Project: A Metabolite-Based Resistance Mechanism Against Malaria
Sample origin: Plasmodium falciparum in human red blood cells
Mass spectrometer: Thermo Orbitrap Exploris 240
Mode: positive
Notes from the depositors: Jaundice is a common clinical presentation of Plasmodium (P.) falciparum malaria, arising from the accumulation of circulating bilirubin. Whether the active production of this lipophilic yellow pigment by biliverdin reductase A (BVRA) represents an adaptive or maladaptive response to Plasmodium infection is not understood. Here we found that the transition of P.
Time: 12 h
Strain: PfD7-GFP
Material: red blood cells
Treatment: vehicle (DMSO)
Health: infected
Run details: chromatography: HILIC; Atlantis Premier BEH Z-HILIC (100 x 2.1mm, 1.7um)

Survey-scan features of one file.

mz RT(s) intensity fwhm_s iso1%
758.2995 1008 7.3e5 9 -
892.3512 1008 6.7e5 14 -
759.5998 1010 6.0e5 6 -
757.5013 1016 1.1e6 28 -
796.1575 1017 5.9e5 30 -
757.2010 1020 2.1e6 34 -
721.1442 1024 6.0e5 16 -
798.3152 1025 7.4e5 6 -
841.0555 1025 2.5e6 38 -
799.1579 1025 6.7e5 17 -
840.5548 1026 6.6e5 21 -
796.8427 1027 1.5e6 36 -
799.1053 1027 7.9e5 5 -
759.4514 1030 6.7e5 22 24
721.2872 1034 8.0e5 5 -
891.2350 1035 7.3e5 7 -
799.2635 1036 8.8e5 27 -
843.7778 1036 6.7e5 10 -
757.2511 1037 1.9e6 33 -
890.4699 1037 1.6e6 35 -
843.6106 1037 9.2e5 9 -
890.4106 1037 8.7e5 20 -
840.4432 1038 7.4e5 17 -
721.1917 1038 6.1e5 10 -
74.0962 1041 7.1e6 6 -
74.0963 1044 1.0e7 3 -
74.0963 1048 1.4e7 5 -
74.0963 1050 1.6e7 3 -
74.0963 1053 1.7e7 5 -
74.0963 1055 1.8e7 4 5
111.0915 1056 1.0e6 20 -
74.0964 1057 1.9e7 4 5
115.1228 1057 5.9e5 32 8
74.0963 1059 1.8e7 6 5
74.0963 1061 1.7e7 3 -
74.0963 1062 1.8e7 5 -
74.0963 1064 1.8e7 4 -
74.0963 1065 1.7e7 4 -
74.0963 1067 1.7e7 3 -
74.0963 1068 1.8e7 4 0
